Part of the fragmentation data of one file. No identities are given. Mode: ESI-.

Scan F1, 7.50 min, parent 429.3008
429.3008:100

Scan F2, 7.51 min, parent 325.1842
325.1841:100

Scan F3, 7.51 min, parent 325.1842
183.0121:3 325.1847:100

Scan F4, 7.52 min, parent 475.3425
59.0135:29 279.2331:13 339.2694:6 443.3168:38 475.3462:100

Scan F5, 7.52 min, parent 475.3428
475.3430:100

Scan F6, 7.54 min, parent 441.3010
441.3011:100

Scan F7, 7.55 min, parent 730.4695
78.9590:7 152.9958:7 165.1285:16 255.2329:17 256.2365:6 279.2330:6 281.2485:69 295.2278:10 730.4747:100

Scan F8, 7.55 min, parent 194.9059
194.9060:100

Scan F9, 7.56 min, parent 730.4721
99.9258:19 100.9336:10 112.9856:12 113.9262:4 114.9341:5 115.9207:78 116.9285:100 117.9286:12 134.8946:31 135.8947:4 136.8916:10 144.9234:16 337.2055:5 409.2361:5 435.2518:8 441.3011:6 459.3119:7 480.2731:4 501.1768:5 523.3640:4 695.4661:13 696.4694:6

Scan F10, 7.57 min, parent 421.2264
421.2265:100

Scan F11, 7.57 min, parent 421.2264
80.9651:62 152.9957:2 421.2263:100

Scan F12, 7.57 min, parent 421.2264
80.9650:65 421.2266:100

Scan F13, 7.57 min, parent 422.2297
80.9650:64 81.9645:2 422.2303:100

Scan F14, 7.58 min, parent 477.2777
476.2791:17 477.2777:100

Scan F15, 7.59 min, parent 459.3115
459.3116:100

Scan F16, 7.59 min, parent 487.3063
477.2775:32 487.3064:100

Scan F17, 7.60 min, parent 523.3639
523.3641:100

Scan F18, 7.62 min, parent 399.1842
115.9209:100 399.1853:11

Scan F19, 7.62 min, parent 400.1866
99.9258:7 100.9336:4 115.9207:31 116.9285:34 117.9286:4 134.8946:8 144.9234:5 299.2590:100 300.2622:20 355.3216:44 356.3249:11 400.1866:4

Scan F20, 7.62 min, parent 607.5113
325.2558:7 607.5127:100

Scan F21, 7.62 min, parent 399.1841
115.9207:100

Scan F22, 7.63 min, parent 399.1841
99.9259:3 115.9209:100

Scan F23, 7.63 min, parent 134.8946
99.9257:2 134.8947:100

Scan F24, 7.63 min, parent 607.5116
325.2557:5 607.5128:100

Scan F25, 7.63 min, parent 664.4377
367.2464:13 397.1895:5 399.1842:100 400.1866:29 401.1898:5 606.5148:7 607.5116:33 608.5148:14 609.5181:4 664.4377:25

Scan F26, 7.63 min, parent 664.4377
99.9259:100 115.9210:8 366.1866:3 384.1977:13 398.1768:5 664.4388:51

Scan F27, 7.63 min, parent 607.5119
399.1843:100 400.1868:26 401.1898:4 607.5120:51

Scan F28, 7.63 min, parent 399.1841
115.9206:100 399.1825:4

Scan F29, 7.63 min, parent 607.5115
325.2559:5 607.5132:100

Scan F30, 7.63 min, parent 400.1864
115.9208:100 116.9209:55 400.1876:10

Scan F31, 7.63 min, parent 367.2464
367.2465:100

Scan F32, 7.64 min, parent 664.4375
99.9259:100 115.9209:7 366.1862:3 384.1976:18 398.1769:5 664.4401:53

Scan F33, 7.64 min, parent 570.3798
570.3797:100

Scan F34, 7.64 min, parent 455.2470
451.1115:8 452.1135:2 453.1083:5 453.2525:5 455.2471:100

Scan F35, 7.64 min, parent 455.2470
99.9258:11 115.9207:20 116.9286:23 437.2360:9 451.2163:3 455.2478:100

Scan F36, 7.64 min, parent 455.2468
99.9259:11 115.9208:20 116.9286:24 407.2256:1 437.2363:11 451.2156:3 455.2469:100

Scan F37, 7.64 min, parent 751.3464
311.2224:9 605.4444:17 641.4191:45 643.4188:17 677.3959:31 679.3939:37 713.3721:24 715.3707:82 751.3444:100

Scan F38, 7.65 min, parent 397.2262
397.2262:100

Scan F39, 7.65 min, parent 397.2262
96.9602:18 397.2273:100

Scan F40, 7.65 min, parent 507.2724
507.2723:100

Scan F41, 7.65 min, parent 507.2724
152.9960:16 279.2331:67 507.2724:100

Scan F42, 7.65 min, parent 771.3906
99.9257:6 100.9335:5 115.9206:32 116.9284:34 117.9285:4 144.9233:6 299.2590:48 300.2623:10 351.1863:6 353.1832:4 355.3216:100 356.3249:24 455.2469:24 456.2493:8 473.2823:21 474.2857:6 579.3302:6 671.4660:14 672.4693:6 738.5082:9 739.5119:4 751.3463:4

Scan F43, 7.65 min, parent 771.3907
78.9589:35 178.8844:6 179.8922:4 180.9002:6 196.8949:100 279.2329:4 281.2483:3 771.3892:12

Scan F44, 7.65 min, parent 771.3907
78.9589:35 178.8842:5 179.8920:4 180.8999:6 196.8948:100 771.3850:11

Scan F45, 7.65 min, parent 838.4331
838.4332:100

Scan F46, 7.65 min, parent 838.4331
78.9589:100 96.9696:3 99.9258:34 114.9492:12 115.9207:19 116.9284:5 141.9601:8 152.9958:13 178.8843:5 179.8922:23 180.9001:7 196.8949:38 279.2330:29 415.2250:4 459.1241:3 540.1819:5 778.3898:19 820.4231:9 838.4333:43

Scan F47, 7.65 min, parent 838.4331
78.9589:100 96.9696:4 99.9258:33 114.9493:11 115.9207:20 116.9286:4 141.9601:8 152.9958:13 178.8843:5 179.8923:25 180.9003:7 196.8950:38 279.2329:29 415.2248:5 459.1240:3 540.1833:6 778.3891:17 820.4243:9 838.4319:38

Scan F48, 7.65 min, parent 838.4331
78.9590:100 96.9695:4 99.9259:33 114.9494:10 115.9208:19 116.9287:4 141.9603:9 152.9959:14 178.8848:4 179.8922:23 180.9002:6 196.8949:40 279.2330:32 415.2254:6 540.1810:4 778.3884:16 820.4232:8 838.4293:30

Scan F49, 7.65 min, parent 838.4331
78.9589:100 99.9258:32 114.9493:10 115.9207:19 141.9601:9 152.9960:14 179.8922:22 180.9000:7 196.8949:38 279.2330:29 778.3884:18 820.4224:9 838.4301:38

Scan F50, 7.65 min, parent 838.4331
78.9590:100 99.9259:27 114.9494:9 115.9208:14 152.9959:15 179.8922:20 196.8949:35 279.2328:31 778.3890:17 820.4229:9 838.4209:31

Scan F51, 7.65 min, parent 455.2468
99.9259:58 115.9208:68 116.9286:100 437.2362:19 451.2164:4 455.2468:97

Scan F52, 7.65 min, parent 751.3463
78.9590:33 605.4423:35 641.4197:100 643.4192:45 677.3957:37 679.3926:40

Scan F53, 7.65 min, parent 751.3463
641.4202:100

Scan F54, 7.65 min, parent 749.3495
605.4429:18 641.4193:100 677.3957:92 713.3729:17

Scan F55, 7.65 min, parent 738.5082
738.5083:100

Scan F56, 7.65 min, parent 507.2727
152.9961:10 279.2333:90 507.2733:100

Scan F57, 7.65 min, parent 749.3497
311.2230:6 605.4431:13 641.4199:52 677.3962:69 713.3729:87 749.3484:100

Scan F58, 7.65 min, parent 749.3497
311.2228:7 605.4426:11 639.4037:5 641.4188:52 675.3789:6 677.3950:70 711.3564:4 713.3707:83 749.3447:100

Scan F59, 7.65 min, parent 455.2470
99.9258:10 115.9208:18 116.9286:22 407.2255:1 437.2365:11 451.2162:3 455.2474:100

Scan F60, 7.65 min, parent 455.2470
99.9258:8 115.9208:17 116.9286:20 437.2366:9 455.2463:100
